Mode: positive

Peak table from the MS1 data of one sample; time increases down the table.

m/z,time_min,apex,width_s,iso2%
487.381,17.33,2.9e1,5,-
645.614,17.33,2.7e1,6,-
578.559,17.34,3.4e1,3,-
759.704,17.34,1.3e1,5,-
579.569,17.35,3.8e1,4,-
710.659,17.35,2.1e1,7,-
136.022,17.35,1.1e1,8,-
617.576,17.36,3.5e1,6,-
607.603,17.36,3.3e1,5,-
661.628,17.36,2.7e1,5,-
598.524,17.36,1.6e1,5,-
443.343,17.37,3.0e1,6,-
688.656,17.37,2.8e1,5,-
567.561,17.37,2.7e1,7,-
413.276,17.37,2.7e1,7,-
158.969,17.37,2.6e1,13,-
677.668,17.37,2.4e1,5,-
561.526,17.37,2.2e1,3,-
558.513,17.37,1.9e1,9,-
598.628,17.37,1.5e1,8,-
149.939,17.37,1.5e1,6,-
692.688,17.38,4.0e1,3,-
535.504,17.38,2.2e1,6,-
550.533,17.39,3.9e1,7,-
623.628,17.39,3.6e1,4,-
577.550,17.39,3.0e1,14,-
591.566,17.39,2.9e1,4,-
508.500,17.39,2.4e1,10,-
683.680,17.39,1.8e1,4,-
546.496,17.39,2.6e1,8,-
406.335,17.39,1.6e1,3,-
657.591,17.40,2.5e1,3,-
217.109,17.40,2.3e1,4,-
586.530,17.40,2.1e1,6,-
521.490,17.40,1.8e1,8,-
523.494,17.40,1.8e1,3,-
273.167,17.41,3.7e1,8,-
637.641,17.41,3.1e1,10,-
173.080,17.41,1.0e1,4,-
662.654,17.42,3.8e1,5,-
717.703,17.42,1.7e1,6,-
687.657,17.42,1.7e1,9,-
621.435,17.42,1.5e1,9,-
760.724,17.42,1.1e1,5,-
609.600,17.43,3.5e1,8,-
644.611,17.43,3.1e1,4,-
158.965,17.43,1.8e1,4,-
689.666,17.43,1.4e1,7,-
692.657,17.44,2.4e1,5,-
627.554,17.44,2.2e1,4,-
495.460,17.44,9.1e0,4,-
562.533,17.44,3.9e1,6,-
565.546,17.44,2.6e1,9,-
496.490,17.44,2.0e1,6,-
229.144,17.44,1.7e1,6,-
579.557,17.46,4.0e1,10,-
659.628,17.46,3.2e1,14,-
542.482,17.46,1.5e1,3,-
574.535,17.47,3.5e1,19,-
589.550,17.47,3.4e1,7,-
642.599,17.47,3.1e1,4,-
619.585,17.47,3.0e1,7,-
663.657,17.47,2.8e1,4,-
512.520,17.47,2.6e1,8,-
523.501,17.47,2.1e1,5,-
661.637,17.48,3.3e1,4,-
631.592,17.48,3.1e1,7,-
149.939,17.48,8.1e0,5,-
567.560,17.49,2.5e1,8,-
339.354,17.49,2.0e1,4,-
489.415,17.49,6.1e0,4,-
576.548,17.50,3.9e1,12,-
524.523,17.50,3.2e1,4,-
551.537,17.50,2.4e1,8,-
584.528,17.50,1.9e1,5,-
506.473,17.50,1.6e1,7,-
528.548,17.50,1.1e1,5,-
112.087,17.50,1.1e1,5,-
674.649,17.50,3.5e1,5,-
629.575,17.50,2.7e1,7,-
587.538,17.50,2.4e1,6,-
487.375,17.50,1.9e1,7,-
359.233,17.50,1.2e1,3,-
565.562,17.51,2.5e1,4,-
673.643,17.51,2.1e1,6,-
561.524,17.51,1.6e1,5,-
766.703,17.51,1.0e1,6,-
639.573,17.52,2.4e1,5,-
756.720,17.52,1.3e1,7,-
494.468,17.52,1.2e1,4,-
628.579,17.53,3.6e1,6,-
647.633,17.53,3.5e1,4,-
696.667,17.53,2.6e1,6,-
732.725,17.53,2.5e1,4,-
545.491,17.53,1.8e1,3,-
533.471,17.53,1.7e1,5,-
147.936,17.53,1.5e1,6,-
391.292,17.53,1.2e1,5,-
495.469,17.53,1.2e1,3,-
540.551,17.54,3.8e1,10,-
550.540,17.54,3.8e1,10,-
129.990,17.54,2.4e1,14,-
712.677,17.54,2.2e1,4,-
512.516,17.54,1.9e1,4,-
273.174,17.55,3.6e1,11,-
649.638,17.55,3.6e1,7,-
406.334,17.55,2.0e1,7,-
611.623,17.55,1.5e1,3,-
613.531,17.55,1.4e1,5,-
250.191,17.55,1.3e1,6,-
538.539,17.55,3.1e1,4,-
588.539,17.55,2.7e1,5,-
698.637,17.55,2.0e1,4,-
682.617,17.55,1.5e1,6,-
558.491,17.55,1.5e1,4,-
530.491,17.55,7.1e0,4,-
650.657,17.56,3.7e1,6,-
593.580,17.56,3.5e1,4,-
510.499,17.56,2.3e1,11,-
683.637,17.56,2.2e1,3,-
678.686,17.57,3.9e1,5,-
201.237,17.57,3.2e1,4,-
112.091,17.57,1.8e1,6,-
706.696,17.58,3.4e1,4,-
601.546,17.58,3.0e1,12,-
535.503,17.58,2.0e1,5,-
519.461,17.58,1.9e1,4,-
555.575,17.58,1.7e1,5,-
170.094,17.58,1.1e1,4,-
186.153,17.58,8.1e0,3,-
603.554,17.59,3.4e1,9,-
599.523,17.59,2.5e1,5,-
758.703,17.59,1.9e1,7,-
574.521,17.60,3.2e1,5,-
657.608,17.60,2.8e1,3,-
546.497,17.60,2.6e1,5,-
326.879,17.60,2.5e1,3,-
157.087,17.61,1.2e1,5,-
534.511,17.61,3.0e1,4,-
566.895,17.61,2.7e1,2,-
760.763,17.61,2.4e1,5,-
614.584,17.61,2.0e1,4,-
612.544,17.61,1.4e1,5,-
841.825,17.61,9.1e0,5,-
690.669,17.62,3.4e1,6,-
626.614,17.62,3.1e1,3,-
734.646,17.62,1.6e1,5,-
587.551,17.62,1.5e1,5,-
645.617,17.63,2.7e1,3,-
588.547,17.63,2.7e1,4,-
684.642,17.63,2.6e1,7,-
413.285,17.63,2.3e1,4,-
938.745,17.63,2.1e1,3,-
537.529,17.63,2.1e1,5,-
326.884,17.63,2.0e1,8,-
462.863,17.63,1.4e1,4,-
518.478,17.63,1.4e1,3,-
530.847,17.64,3.2e1,4,-
656.601,17.64,2.4e1,5,-
124.089,17.64,1.2e1,3,-
770.854,17.65,3.1e1,4,-
536.525,17.65,2.8e1,12,-
129.993,17.65,2.6e1,9,-
710.663,17.65,2.2e1,7,-
655.599,17.65,2.0e1,4,-
673.891,17.65,1.5e1,5,-
617.560,17.66,3.4e1,4,-
575.536,17.66,3.3e1,4,-
802.795,17.66,2.6e1,9,-
615.567,17.66,2.5e1,3,-
569.581,17.66,1.8e1,3,-
215.129,17.66,1.5e1,3,-
585.505,17.66,1.6e1,4,-
521.486,17.66,1.6e1,9,-
501.874,17.66,1.3e1,5,-
603.568,17.67,3.6e1,4,-
554.566,17.67,3.5e1,8,-
706.678,17.67,3.4e1,4,-
217.106,17.67,1.4e1,4,-
704.693,17.68,3.3e1,5,-
469.927,17.68,3.2e1,9,-
535.514,17.68,1.9e1,5,-
566.895,17.69,3.9e1,7,-
643.596,17.69,3.1e1,6,-
600.559,17.69,2.4e1,4,-
751.535,17.69,9.1e0,4,-
587.521,17.70,3.3e1,12,-
628.561,17.70,3.2e1,5,-
600.544,17.70,2.9e1,4,-
520.487,17.70,2.1e1,8,-
528.543,17.70,2.0e1,5,-
676.563,17.70,1.4e1,5,-
536.517,17.71,3.0e1,4,-
540.556,17.71,2.9e1,4,-
609.458,17.71,2.8e1,5,-
919.724,17.71,1.2e1,5,-
538.536,17.72,3.8e1,12,-
671.615,17.72,3.5e1,4,-
903.762,17.72,2.0e1,7,-
326.889,17.72,2.0e1,4,-
517.446,17.72,1.5e1,10,-
273.165,17.72,4.0e1,5,-
562.530,17.72,3.7e1,4,-
616.576,17.72,3.6e1,6,-
565.554,17.72,3.3e1,5,-
589.541,17.72,3.2e1,3,-
548.516,17.72,2.8e1,6,-
766.730,17.72,2.0e1,6,-
605.912,17.72,1.3e1,4,-
633.600,17.73,3.8e1,5,-
526.523,17.73,3.0e1,4,-
549.510,17.73,2.8e1,7,-
698.662,17.73,2.7e1,5,-
675.660,17.73,2.6e1,3,-
572.514,17.73,2.4e1,5,-
678.681,17.74,3.9e1,5,-
536.525,17.74,3.3e1,4,-
656.607,17.74,2.6e1,2,-
512.527,17.74,2.1e1,6,-
611.635,17.74,1.9e1,3,-
542.574,17.74,1.6e1,7,-
365.895,17.74,1.0e1,3,-
631.594,17.75,3.6e1,3,-
649.648,17.75,3.3e1,4,-
629.574,17.75,3.1e1,9,-
577.552,17.75,2.9e1,4,-
510.500,17.75,2.8e1,5,-
503.426,17.75,1.3e1,4,-
301.156,17.75,9.1e0,4,-
567.564,17.76,3.0e1,7,-
628.570,17.76,3.0e1,3,-
560.519,17.76,2.7e1,5,-
685.638,17.76,2.5e1,7,-
537.518,17.76,2.4e1,5,-
508.487,17.76,2.0e1,5,-
617.569,17.77,3.5e1,7,-
674.651,17.77,3.3e1,6,-
563.532,17.77,3.0e1,3,-
641.590,17.77,2.8e1,5,-
820.756,17.77,1.0e1,3,-
477.415,17.77,8.1e0,4,-
108.965,17.83,2.5e1,4,-
475.730,17.83,2.4e1,5,-
124.961,17.84,3.0e1,3,-
147.967,17.84,2.6e1,4,-
225.890,17.85,1.3e1,4,-
110.524,17.87,2.7e1,4,-
425.764,17.88,3.6e1,4,-
458.742,17.88,2.8e1,5,-
153.011,17.88,1.7e1,4,-
185.990,17.88,1.3e1,10,-
525.684,17.88,1.1e1,4,-
293.858,17.88,3.1e1,5,-
459.736,17.88,1.1e1,3,-
608.618,17.88,1.1e1,4,-
443.762,17.89,1.7e1,3,-
403.813,17.89,1.3e1,5,-
109.518,17.89,6.1e0,3,-
157.999,17.91,2.3e1,3,-
130.011,17.91,1.5e1,4,-
294.863,17.92,2.4e1,4,-
125.969,17.92,2.1e1,4,-
180.991,17.92,1.8e1,4,-
153.995,17.92,1.8e1,3,-
148.972,17.92,8.1e0,5,-
449.791,17.93,1.9e1,4,-
321.908,17.93,7.1e0,4,-
406.794,17.94,2.0e1,4,-
217.865,17.94,1.0e1,4,-
145.932,17.94,3.5e1,5,-
185.921,17.95,1.4e1,3,-
127.458,17.97,2.0e1,6,-
346.805,17.97,1.1e1,6,-
158.005,17.98,2.2e1,6,-
155.992,17.98,2.1e1,7,-
421.805,17.98,2.0e1,3,-
153.010,17.98,2.0e1,5,-
434.717,17.98,1.2e1,5,-
523.709,17.98,1.0e1,3,-
512.835,17.99,3.2e1,9,-
102.508,17.99,7.1e0,8,-
148.473,17.99,1.2e1,4,-
186.428,17.99,8.1e0,4,-
102.015,17.99,7.1e0,3,-
130.013,17.99,6.1e0,6,-
104.510,17.99,3.0e0,3,-
127.965,18.00,1.5e1,8,-
492.810,18.00,1.3e1,3,-
516.700,18.00,4.1e0,5,-
465.746,18.00,4.1e0,5,-
137.960,18.00,4.1e0,4,-
145.993,18.01,7.7e0,6,-
143.966,18.02,3.2e1,7,-
239.899,18.02,9.1e0,3,-
476.713,18.02,4.1e0,3,-
127.455,18.03,1.6e1,3,-
148.975,18.03,9.1e0,4,-
113.017,18.03,9.1e0,3,-
135.964,18.03,3.0e0,5,-
262.870,18.04,2.1e1,3,-
238.373,18.04,1.7e1,5,-
264.881,18.04,1.3e1,5,-
480.730,18.05,3.7e1,7,-
218.868,18.05,1.7e1,5,-
480.722,18.05,3.7e1,8,-
256.901,18.05,3.1e1,5,-
510.729,18.05,9.1e0,9,-
241.891,18.06,3.6e1,3,-
149.955,18.06,3.0e1,5,-
230.889,18.06,1.7e1,5,-
151.949,18.06,1.2e1,4,-
316.801,18.06,7.1e0,5,-
239.889,18.06,6.4e0,5,-
537.732,18.07,4.1e0,6,-
276.902,18.08,3.1e1,14,-
146.984,18.08,1.4e1,8,-
318.796,18.09,3.4e1,11,-
509.734,18.09,3.2e1,7,-
291.865,18.09,1.5e1,5,-
300.913,18.09,1.3e1,4,-
235.875,18.09,1.2e1,4,-
157.970,18.09,6.1e0,6,-
105.965,18.09,4.3e0,4,-
126.967,18.10,2.0e1,4,-
454.790,18.10,9.1e0,3,-
376.803,18.10,9.1e0,7,-
145.936,18.12,3.1e1,4,-
169.979,18.13,2.3e1,9,-
304.896,18.14,2.8e1,3,-
434.725,18.14,5.1e0,3,-
148.474,18.14,5.1e0,5,-
115.965,18.15,3.1e1,6,-
263.872,18.15,3.0e1,5,-
480.717,18.15,2.0e1,8,-
100.511,18.15,1.9e1,7,-
581.662,18.15,7.1e0,4,-
103.958,18.16,8.1e0,4,-
185.927,18.16,7.5e0,5,-
362.806,18.16,4.1e0,3,-
230.901,18.16,8.1e0,4,-
247.876,18.17,1.9e1,7,-
131.977,18.17,1.8e1,9,-
158.001,18.17,8.1e0,3,-
488.713,18.17,4.1e0,4,-
117.965,18.19,1.5e1,3,-
364.793,18.19,8.1e0,4,-
102.019,18.19,4.1e0,8,-
412.758,18.20,4.1e0,4,-
259.887,18.21,2.4e1,4,-
100.010,18.21,4.1e0,5,-
318.805,18.21,1.6e1,4,-
304.891,18.22,2.3e1,7,-
101.969,18.22,5.1e0,3,-
254.851,18.22,4.1e0,2,-
244.872,18.23,2.1e1,5,-
105.959,18.23,7.1e0,3,-
510.821,18.23,7.1e0,6,-
166.979,18.23,2.0e0,4,-
149.956,18.24,1.2e1,6,-
111.521,18.24,6.9e0,5,-
110.515,18.24,5.1e0,2,-
115.971,18.25,3.2e1,9,-
144.961,18.25,7.5e0,5,-
478.727,18.25,7.1e0,5,-
110.975,18.25,4.6e0,3,-
511.781,18.25,3.6e0,3,-
408.799,18.26,3.4e1,6,-
126.966,18.26,1.2e1,5,-
293.857,18.26,8.4e0,7,-
187.963,18.26,8.1e0,12,-
338.853,18.27,1.1e1,4,-
180.998,18.27,9.1e0,3,-
313.850,18.27,5.1e0,3,-
178.994,18.27,4.1e0,5,-
108.958,18.27,3.0e0,3,-
303.887,18.28,2.4e1,4,-
158.008,18.28,1.2e1,5,-
481.720,18.28,6.1e0,3,-
143.536,18.29,4.1e0,3,-
127.969,18.30,4.1e0,3,-
154.966,18.31,1.5e1,3,-
481.732,18.31,6.1e0,4,-
124.957,18.31,5.1e0,4,-
454.786,18.31,3.0e0,6,-
111.020,18.32,2.0e1,6,-
241.889,18.32,1.9e1,5,-
110.981,18.32,4.4e0,3,-
409.805,18.33,5.1e0,3,-
183.988,18.33,4.1e0,6,-
100.513,18.34,8.8e0,6,-
184.988,18.35,1.8e1,3,-
264.878,18.35,6.1e0,4,-
571.659,18.35,2.0e0,2,-
408.792,18.36,3.4e1,6,-
103.961,18.36,5.1e0,6,-
244.874,18.37,1.3e1,4,-
108.966,18.37,1.0e1,6,-
454.786,18.37,3.0e0,6,-
276.899,18.37,1.2e1,4,-
125.973,18.37,1.2e1,5,-
